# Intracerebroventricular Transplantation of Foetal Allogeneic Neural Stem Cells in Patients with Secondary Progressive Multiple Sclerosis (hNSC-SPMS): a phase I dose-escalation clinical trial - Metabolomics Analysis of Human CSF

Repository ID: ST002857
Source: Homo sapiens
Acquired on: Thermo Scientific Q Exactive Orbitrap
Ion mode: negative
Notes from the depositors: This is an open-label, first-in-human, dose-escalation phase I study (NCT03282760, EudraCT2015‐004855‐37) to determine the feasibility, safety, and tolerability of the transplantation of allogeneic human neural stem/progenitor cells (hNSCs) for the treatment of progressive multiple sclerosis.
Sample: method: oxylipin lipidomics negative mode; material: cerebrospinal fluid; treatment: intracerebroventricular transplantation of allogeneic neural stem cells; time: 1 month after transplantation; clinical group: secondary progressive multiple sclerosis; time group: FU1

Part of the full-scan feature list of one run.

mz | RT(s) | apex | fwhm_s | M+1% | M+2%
558.119 | 224 | 3.1e5 | 3 | 31 | 10
329.234 | 224 | 2.6e5 | 3 | 23 | -
117.018 | 224 | 4.7e4 | 20 | - | -
517.244 | 224 | 4.7e4 | 2 | - | -
295.153 | 224 | 4.2e4 | 3 | - | -
241.217 | 224 | 4.1e4 | 5 | - | -
185.081 | 224 | 3.9e4 | 31 | - | -
302.023 | 224 | 3.2e4 | 2 | - | -
397.221 | 224 | 3.0e4 | 4 | - | -
239.165 | 224 | 3.0e4 | 12 | - | -
318.037 | 224 | 2.7e4 | 10 | - | -
283.995 | 224 | 2.5e4 | 2 | - | -
641.371 | 224 | 2.5e4 | 1 | - | -
132.922 | 224 | 2.5e4 | 49 | - | -
319.034 | 224 | 2.3e4 | 7 | - | -
171.138 | 224 | 2.2e4 | 2 | - | -
301.023 | 224 | 3.0e5 | 2 | - | -
375.025 | 224 | 2.8e5 | 2 | 28 | 21
255.233 | 224 | 2.6e5 | 4 | 21 | -
367.029 | 224 | 2.3e5 | 2 | 20 | 43
503.229 | 224 | 1.9e5 | 2 | 28 | -
241.002 | 224 | 1.4e5 | 2 | - | -
301.006 | 224 | 1.1e5 | 3 | - | -
421.084 | 224 | 8.9e4 | 2 | - | -
669.438 | 224 | 8.7e4 | 2 | - | -
259.013 | 224 | 8.3e4 | 1 | - | -
345.228 | 224 | 7.4e4 | 2 | - | -
243.018 | 224 | 5.8e4 | 2 | - | -
284.974 | 224 | 5.6e4 | 2 | - | -
573.365 | 224 | 5.4e4 | 4 | - | -
658.135 | 224 | 5.3e4 | 2 | - | -
554.125 | 224 | 5.1e4 | 2 | 45 | 48
118.926 | 224 | 4.4e4 | 8 | - | -
548.090 | 224 | 4.1e4 | 2 | - | -
242.176 | 224 | 4.0e4 | 17 | - | -
116.920 | 224 | 3.9e4 | 24 | - | -
559.089 | 224 | 3.7e4 | 2 | - | -
502.209 | 224 | 3.2e4 | 4 | - | -
513.122 | 224 | 3.1e4 | 2 | - | -
562.126 | 224 | 2.6e4 | 2 | - | -
174.001 | 224 | 2.5e4 | 25 | - | -
110.023 | 224 | 2.3e4 | 2 | - | -
173.045 | 224 | 2.3e4 | 2 | - | -
158.081 | 224 | 2.2e4 | 30 | - | -
357.014 | 224 | 2.7e5 | 2 | 29 | 18
315.058 | 224 | 1.8e5 | 2 | - | -
422.190 | 224 | 1.5e5 | 52 | - | -
282.995 | 224 | 9.8e4 | 2 | - | -
411.158 | 224 | 8.3e4 | 18 | 19 | 33
323.221 | 224 | 8.1e4 | 3 | - | -
146.922 | 224 | 7.9e4 | 15 | - | -
283.264 | 224 | 7.8e4 | 4 | 21 | -
208.976 | 224 | 6.6e4 | 2 | - | -
626.107 | 224 | 6.5e4 | 3 | - | -
405.089 | 224 | 6.3e4 | 2 | - | -
156.980 | 224 | 5.6e4 | 9 | - | -
101.932 | 224 | 5.6e4 | 12 | - | -
551.148 | 224 | 4.9e4 | 26 | - | -
220.146 | 224 | 4.9e4 | 2 | - | -
361.064 | 224 | 4.7e4 | 2 | - | -
253.217 | 224 | 4.5e4 | 5 | - | -
458.174 | 224 | 4.4e4 | 2 | - | -
201.113 | 224 | 4.4e4 | 27 | - | -
316.057 | 224 | 4.1e4 | 2 | - | -
297.134 | 224 | 3.1e4 | 8 | - | -
608.102 | 224 | 3.0e4 | 2 | - | -
177.091 | 224 | 2.8e4 | 2 | - | -
351.134 | 224 | 2.7e4 | 1 | - | -
317.054 | 224 | 2.6e4 | 2 | - | -
507.031 | 224 | 2.5e4 | 2 | - | -
309.206 | 224 | 2.5e4 | 3 | - | -
113.060 | 224 | 2.3e4 | 3 | - | -
243.124 | 224 | 2.3e4 | 14 | - | -
236.105 | 225 | 3.1e5 | 2 | 16 | -
221.154 | 225 | 2.3e5 | 2 | 15 | -
361.164 | 225 | 1.3e5 | 2 | 27 | -
351.035 | 225 | 1.2e5 | 3 | 25 | 53
309.084 | 225 | 4.7e4 | 4 | - | -
311.063 | 225 | 4.0e4 | 3 | - | -
253.144 | 225 | 2.9e4 | 15 | - | -
269.176 | 225 | 2.5e4 | 23 | - | -
273.098 | 225 | 2.3e4 | 15 | - | -
431.265 | 225 | 4.6e4 | 2 | - | -
705.329 | 226 | 3.2e5 | 2 | 41 | 10
695.300 | 226 | 3.5e4 | 2 | - | -
439.153 | 226 | 3.3e4 | 25 | - | -
263.165 | 226 | 3.0e4 | 1 | - | -
431.229 | 226 | 2.6e4 | 2 | - | -
257.176 | 226 | 2.5e5 | 3 | 14 | -
467.265 | 226 | 1.0e5 | 2 | - | -
605.238 | 226 | 6.8e4 | 2 | - | -
237.044 | 226 | 5.8e4 | 4 | - | -
581.241 | 226 | 4.4e4 | 3 | - | -
331.249 | 226 | 2.6e4 | 3 | - | -
253.075 | 227 | 4.6e4 | 3 | - | -
279.158 | 227 | 3.8e4 | 2 | - | -
445.296 | 227 | 1.1e5 | 3 | 29 | -
393.228 | 227 | 5.0e4 | 2 | - | -
391.286 | 227 | 4.2e4 | 3 | - | -
315.181 | 227 | 4.2e4 | 7 | - | -
437.291 | 227 | 3.6e4 | 2 | - | -
235.926 | 227 | 2.7e4 | 5 | - | -
431.220 | 228 | 8.6e4 | 2 | - | -
365.195 | 228 | 7.4e4 | 2 | - | -
327.164 | 228 | 3.6e4 | 2 | - | -
433.218 | 228 | 2.7e4 | 2 | - | -
489.250 | 228 | 3.7e4 | 2 | - | -
341.233 | 228 | 3.1e4 | 5 | - | -
211.061 | 229 | 4.0e4 | 2 | - | -
285.134 | 229 | 1.3e5 | 3 | 14 | -
448.307 | 229 | 4.0e4 | 2 | - | -
127.039 | 229 | 2.9e4 | 8 | - | -
411.001 | 230 | 2.9e4 | 2 | - | -
761.355 | 230 | 2.8e4 | 5 | - | -
223.373 | 230 | 2.3e4 | 4 | - | -
376.024 | 230 | 7.3e4 | 3 | - | -
377.021 | 230 | 4.9e4 | 2 | - | -
243.196 | 230 | 1.3e5 | 3 | 15 | -
425.054 | 230 | 1.0e5 | 2 | 29 | 39
365.034 | 230 | 4.2e4 | 2 | - | -
389.077 | 231 | 2.4e5 | 3 | 26 | 23
431.033 | 231 | 2.4e5 | 3 | 35 | 22
150.988 | 231 | 1.7e5 | 2 | - | -
384.950 | 231 | 7.9e4 | 3 | - | -
449.043 | 231 | 5.7e4 | 2 | - | -
311.223 | 231 | 5.4e4 | 14 | - | -
277.033 | 231 | 5.3e4 | 3 | - | -
381.950 | 231 | 4.9e4 | 3 | - | -
353.041 | 231 | 4.5e4 | 2 | - | -
475.198 | 231 | 4.0e4 | 1 | - | -
378.951 | 231 | 3.4e4 | 3 | - | -
118.926 | 231 | 3.3e4 | 13 | - | -
196.014 | 231 | 3.1e4 | 2 | - | -
238.675 | 231 | 2.8e4 | 3 | - | -
380.949 | 231 | 2.7e4 | 2 | - | -
197.118 | 231 | 2.7e4 | 26 | - | -
168.019 | 231 | 2.4e5 | 3 | 8 | -
195.014 | 231 | 2.3e5 | 2 | - | -
209.067 | 231 | 2.0e5 | 3 | - | -
483.998 | 231 | 1.9e5 | 3 | 26 | 12
275.037 | 231 | 1.1e5 | 3 | - | -
384.990 | 231 | 9.8e4 | 3 | 22 | 19
137.026 | 231 | 7.4e4 | 3 | - | -
211.046 | 231 | 6.1e4 | 2 | - | -
329.092 | 231 | 5.8e4 | 3 | - | -
495.300 | 231 | 4.9e4 | 2 | - | -
382.949 | 231 | 4.9e4 | 3 | - | -
289.059 | 231 | 4.6e4 | 2 | - | -
495.263 | 231 | 4.2e4 | 2 | - | -
383.950 | 231 | 3.4e4 | 2 | - | -
213.025 | 231 | 2.8e4 | 2 | - | -
242.038 | 231 | 2.5e4 | 3 | - | -
226.987 | 231 | 2.4e4 | 3 | - | -
386.953 | 231 | 2.4e4 | 2 | - | -
168.999 | 231 | 2.3e4 | 1 | - | -
333.138 | 231 | 2.5e5 | 2 | 18 | -
624.050 | 231 | 6.4e4 | 2 | 38 | 27
323.184 | 231 | 5.2e4 | 3 | - | -
387.988 | 231 | 4.4e4 | 3 | - | -
243.036 | 231 | 2.6e4 | 9 | - | -
267.124 | 232 | 3.2e5 | 2 | 16 | -
316.057 | 232 | 2.6e5 | 2 | - | -
317.054 | 232 | 1.8e5 | 2 | 15 | -
351.035 | 232 | 8.5e4 | 3 | - | -
223.134 | 232 | 5.9e4 | 2 | - | -
353.031 | 232 | 3.5e4 | 3 | - | -
243.018 | 232 | 3.2e4 | 3 | - | -
253.181 | 232 | 2.6e4 | 5 | - | -
201.149 | 232 | 5.5e4 | 9 | - | -
289.106 | 232 | 3.6e4 | 2 | - | -
444.040 | 232 | 3.4e4 | 4 | - | -
327.218 | 232 | 3.2e4 | 19 | - | -
447.064 | 233 | 1.6e5 | 6 | - | -
501.052 | 233 | 3.7e4 | 6 | - | -
449.062 | 233 | 3.4e4 | 7 | - | -
405.090 | 233 | 2.3e4 | 3 | - | -
387.287 | 233 | 2.9e5 | 2 | 27 | -
241.144 | 233 | 1.0e5 | 6 | 15 | -
197.154 | 233 | 4.4e4 | 4 | - | -
273.171 | 233 | 4.4e4 | 4 | - | -
377.258 | 233 | 4.3e4 | 1 | - | -
386.291 | 233 | 4.6e4 | 2 | - | -
375.025 | 234 | 2.7e5 | 3 | 28 | 17
357.014 | 234 | 2.6e5 | 3 | 24 | 15
211.061 | 234 | 7.6e4 | 2 | - | -
421.157 | 234 | 6.1e4 | 1 | - | -
411.001 | 234 | 3.1e4 | 4 | - | -
487.255 | 234 | 3.1e4 | 2 | - | -
393.105 | 234 | 2.4e4 | 3 | - | -
311.063 | 234 | 6.3e4 | 2 | - | -
238.672 | 234 | 2.4e4 | 8 | - | -
343.192 | 234 | 9.7e4 | 2 | - | -
225.149 | 234 | 5.1e4 | 8 | - | -
181.159 | 234 | 3.3e4 | 6 | - | -
271.013 | 234 | 2.3e4 | 2 | - | -
365.035 | 235 | 3.1e5 | 2 | 23 | 13
302.005 | 235 | 2.2e5 | 2 | - | -
427.033 | 235 | 1.6e5 | 2 | 29 | 45
303.003 | 235 | 1.5e5 | 2 | - | -
437.061 | 235 | 1.1e5 | 2 | 30 | 74
368.993 | 235 | 8.6e4 | 2 | - | -
228.966 | 235 | 7.5e4 | 2 | - | -
481.088 | 235 | 4.4e4 | 2 | - | -
477.965 | 235 | 3.9e4 | 2 | - | -
487.994 | 235 | 2.6e4 | 1 | - | -
343.053 | 235 | 2.6e4 | 4 | - | -
304.002 | 235 | 2.4e4 | 3 | - | -
347.012 | 235 | 2.3e4 | 4 | - | -
150.988 | 235 | 1.5e5 | 3 | - | -
150.008 | 235 | 1.3e5 | 6 | - | -
375.060 | 235 | 1.0e5 | 3 | - | -
151.005 | 235 | 9.5e4 | 3 | - | -
418.318 | 235 | 6.4e4 | 2 | 26 | -
249.149 | 235 | 5.7e4 | 2 | - | -
429.047 | 235 | 4.9e4 | 2 | - | -
235.007 | 235 | 4.9e4 | 3 | - | -
444.996 | 235 | 3.0e4 | 1 | - | -
283.155 | 236 | 1.2e5 | 2 | 18 | -
224.032 | 236 | 1.0e5 | 4 | - | -
479.109 | 236 | 7.3e4 | 3 | 43 | -
355.035 | 236 | 3.1e4 | 1 | - | -
417.072 | 236 | 2.5e4 | 6 | - | -
431.033 | 236 | 2.8e5 | 3 | 35 | 19
435.082 | 236 | 9.6e4 | 2 | 26 | -
448.064 | 236 | 6.1e4 | 6 | - | -
282.995 | 236 | 1.1e5 | 4 | - | -
335.003 | 236 | 8.6e4 | 2 | - | -
302.023 | 236 | 7.5e4 | 2 | - | -
229.144 | 236 | 6.9e4 | 4 | - | -
337.000 | 236 | 4.4e4 | 2 | - | -
571.166 | 236 | 3.7e4 | 2 | - | -
283.994 | 236 | 2.7e4 | 2 | - | -
311.186 | 236 | 2.6e4 | 2 | - | -
303.020 | 236 | 2.4e4 | 2 | - | -
564.995 | 236 | 2.3e4 | 2 | - | -
485.020 | 236 | 2.2e4 | 3 | - | -
527.021 | 237 | 2.4e5 | 2 | 42 | 29
271.192 | 237 | 1.4e5 | 2 | 16 | -
266.104 | 237 | 1.1e5 | 2 | - | -
320.190 | 237 | 1.1e5 | 2 | 14 | -
241.181 | 237 | 8.4e4 | 48 | - | -
249.978 | 237 | 7.5e4 | 9 | - | -
436.970 | 237 | 6.9e4 | 2 | - | -
357.229 | 237 | 6.8e4 | 2 | - | -
562.998 | 237 | 3.9e4 | 3 | - | -
127.038 | 237 | 2.3e4 | 4 | - | -
450.044 | 237 | 2.2e4 | 6 | - | -
507.224 | 237 | 1.8e5 | 2 | 33 | -
358.993 | 237 | 3.4e4 | 6 | - | -
529.206 | 237 | 3.2e4 | 2 | - | -
231.932 | 237 | 2.4e4 | 17 | - | -
321.135 | 237 | 3.4e4 | 3 | - | -
291.016 | 238 | 1.4e5 | 2 | - | -
307.191 | 238 | 1.0e5 | 3 | 20 | -
233.028 | 238 | 9.8e4 | 2 | - | -
421.030 | 238 | 8.6e4 | 3 | 27 | 15
433.282 | 238 | 2.2e4 | 2 | - | -
391.270 | 239 | 6.3e4 | 8 | 26 | -
285.207 | 239 | 2.6e5 | 3 | 17 | -
284.975 | 240 | 4.1e4 | 4 | - | -
341.179 | 240 | 3.4e4 | 3 | - | -
115.919 | 240 | 2.5e5 | 35 | - | -
501.052 | 241 | 5.0e4 | 2 | - | -
371.244 | 241 | 4.6e4 | 4 | - | -
323.186 | 241 | 3.5e4 | 2 | - | -
519.224 | 241 | 1.5e5 | 2 | 24 | -
687.318 | 241 | 1.3e5 | 3 | 39 | -
345.068 | 241 | 1.2e5 | 2 | - | -
357.228 | 241 | 6.8e4 | 2 | - | -
447.312 | 241 | 6.5e4 | 3 | - | -
414.323 | 241 | 6.1e4 | 4 | - | -
257.212 | 241 | 6.1e4 | 4 | - | -
226.007 | 241 | 5.9e4 | 3 | - | -
277.144 | 241 | 5.8e4 | 3 | - | -
227.004 | 241 | 5.8e4 | 3 | - | -
367.014 | 241 | 5.0e4 | 1 | - | -
511.081 | 241 | 3.2e4 | 2 | - | -
503.049 | 241 | 2.6e4 | 2 | - | -
325.238 | 241 | 2.5e4 | 4 | - | -
301.023 | 241 | 2.4e5 | 2 | - | -
225.111 | 241 | 5.0e4 | 2 | - | -
343.053 | 241 | 4.9e4 | 2 | - | -
383.051 | 241 | 4.5e4 | 3 | - | -
157.122 | 241 | 4.4e4 | 2 | - | -
493.069 | 241 | 3.7e4 | 5 | - | -
427.032 | 241 | 2.6e4 | 3 | - | -
507.983 | 241 | 2.3e4 | 3 | - | -
680.076 | 242 | 2.1e5 | 2 | 57 | 36
413.003 | 242 | 1.4e5 | 3 | 32 | 29
312.499 | 242 | 1.4e5 | 3 | - | -
239.023 | 242 | 1.2e5 | 2 | - | -
313.654 | 242 | 1.1e5 | 3 | 27 | -
138.026 | 242 | 9.4e4 | 2 | - | -
282.995 | 242 | 8.8e4 | 2 | - | -
159.008 | 242 | 8.2e4 | 3 | - | -
296.512 | 242 | 7.5e4 | 2 | - | -
297.580 | 242 | 6.1e4 | 3 | - | -
353.049 | 242 | 5.4e4 | 2 | - | -
151.078 | 242 | 4.3e4 | 1 | - | -
395.004 | 242 | 4.1e4 | 3 | - | -
455.985 | 242 | 4.0e4 | 3 | - | -
124.039 | 242 | 3.0e4 | 14 | - | -
402.974 | 242 | 2.9e4 | 3 | - | -
314.492 | 242 | 2.6e4 | 2 | - | -
426.287 | 242 | 2.5e4 | 3 | - | -
150.055 | 242 | 2.5e4 | 13 | - | -
185.042 | 242 | 2.3e4 | 32 | - | -
474.963 | 242 | 2.3e4 | 3 | - | -
301.041 | 242 | 3.0e5 | 2 | - | -
316.058 | 242 | 2.5e5 | 2 | - | -
381.054 | 242 | 1.7e5 | 3 | - | -
317.055 | 242 | 1.7e5 | 2 | - | -
133.068 | 242 | 1.4e5 | 2 | - | -
403.048 | 242 | 5.8e4 | 3 | - | -
456.968 | 242 | 5.2e4 | 2 | 36 | 87
281.016 | 242 | 5.0e4 | 2 | - | -
361.063 | 242 | 4.7e4 | 2 | - | -
153.058 | 242 | 3.6e4 | 1 | - | -
429.048 | 242 | 3.6e4 | 2 | - | -
447.972 | 242 | 3.6e4 | 4 | - | -
452.971 | 242 | 3.2e4 | 2 | - | -
433.012 | 242 | 3.0e4 | 4 | - | -
420.997 | 242 | 2.6e4 | 3 | - | -
558.017 | 242 | 1.9e5 | 3 | 39 | -
240.064 | 242 | 1.2e5 | 5 | - | -
458.001 | 242 | 1.2e5 | 4 | 32 | -
451.022 | 242 | 1.1e5 | 1 | 37 | -
416.002 | 242 | 1.0e5 | 3 | 42 | -
435.296 | 242 | 7.8e4 | 2 | - | -
382.053 | 242 | 7.6e4 | 3 | - | -
264.983 | 242 | 4.0e4 | 3 | - | -
403.110 | 242 | 3.9e4 | 3 | - | -
333.138 | 242 | 3.9e4 | 5 | - | -
283.138 | 242 | 3.2e4 | 4 | - | -
455.969 | 242 | 3.0e4 | 3 | - | -
242.176 | 242 | 2.7e4 | 5 | - | -
745.138 | 242 | 2.5e4 | 5 | - | -
194.049 | 242 | 2.5e4 | 9 | - | -
160.973 | 242 | 2.5e4 | 35 | - | -
423.193 | 242 | 2.2e4 | 16 | - | -
224.031 | 243 | 2.5e5 | 2 | - | -
380.281 | 243 | 6.6e4 | 3 | - | -
525.041 | 243 | 3.5e4 | 3 | - | -
437.291 | 243 | 1.2e5 | 2 | 27 | -
391.285 | 243 | 9.9e4 | 2 | 40 | -
169.086 | 243 | 2.2e4 | 19 | - | -
647.344 | 243 | 3.2e4 | 1 | - | -
127.037 | 243 | 2.2e4 | 5 | - | -
107.024 | 244 | 2.3e4 | 31 | - | -
495.049 | 244 | 2.5e5 | 2 | 41 | 20
449.043 | 244 | 1.6e5 | 2 | - | -
485.020 | 244 | 4.3e4 | 2 | - | -
451.041 | 244 | 3.3e4 | 2 | - | -
541.036 | 244 | 2.3e4 | 1 | - | -
197.093 | 244 | 2.3e4 | 20 | - | -
487.018 | 244 | 2.3e4 | 2 | - | -
385.082 | 244 | 3.6e4 | 2 | - | -
393.105 | 244 | 2.8e4 | 3 | - | -
222.679 | 245 | 3.7e4 | 5 | - | -
313.658 | 245 | 6.9e4 | 3 | - | -
223.376 | 245 | 5.3e4 | 4 | - | -
287.223 | 245 | 5.2e4 | 2 | - | -
239.445 | 245 | 2.8e4 | 4 | - | -
222.683 | 245 | 2.6e4 | 3 | - | -
371.244 | 246 | 2.7e5 | 2 | 25 | -
277.181 | 246 | 6.4e4 | 2 | - | -
393.226 | 246 | 5.6e4 | 2 | - | -
315.181 | 246 | 5.2e4 | 3 | - | -
239.165 | 246 | 2.3e4 | 7 | - | -
425.054 | 246 | 1.4e5 | 3 | 27 | 48
215.165 | 246 | 1.0e5 | 4 | - | -
569.172 | 246 | 8.1e4 | 2 | 26 | -
367.014 | 246 | 4.6e4 | 3 | - | -
301.023 | 247 | 3.0e5 | 3 | - | -
419.051 | 247 | 1.4e5 | 2 | 25 | 16
255.160 | 247 | 1.2e5 | 3 | 15 | -
315.022 | 247 | 9.0e4 | 3 | - | -
375.042 | 247 | 7.3e4 | 6 | 22 | -
249.978 | 247 | 6.4e4 | 20 | - | -
302.022 | 247 | 3.7e4 | 4 | - | -
323.147 | 247 | 2.8e4 | 3 | - | -
146.938 | 247 | 2.3e4 | 18 | - | -
302.005 | 247 | 2.2e4 | 4 | - | -
431.033 | 247 | 2.2e5 | 4 | 33 | 25
285.207 | 247 | 1.7e5 | 3 | 17 | -
747.376 | 247 | 8.6e4 | 4 | 51 | -
247.170 | 247 | 5.4e4 | 2 | - | -
309.207 | 247 | 5.3e4 | 3 | - | -
329.074 | 247 | 4.7e4 | 2 | - | -
307.189 | 247 | 3.2e4 | 3 | - | -
459.273 | 247 | 2.8e4 | 2 | - | -
434.991 | 247 | 2.2e4 | 2 | - | -
391.286 | 248 | 1.9e5 | 2 | 29 | -
525.041 | 248 | 6.0e4 | 2 | 30 | -
431.318 | 248 | 3.1e4 | 3 | - | -
209.012 | 249 | 8.0e4 | 2 | - | -
393.151 | 249 | 7.6e4 | 2 | - | -
412.307 | 249 | 6.2e4 | 3 | - | -
479.284 | 249 | 4.5e4 | 2 | - | -
315.135 | 249 | 4.2e4 | 2 | - | -
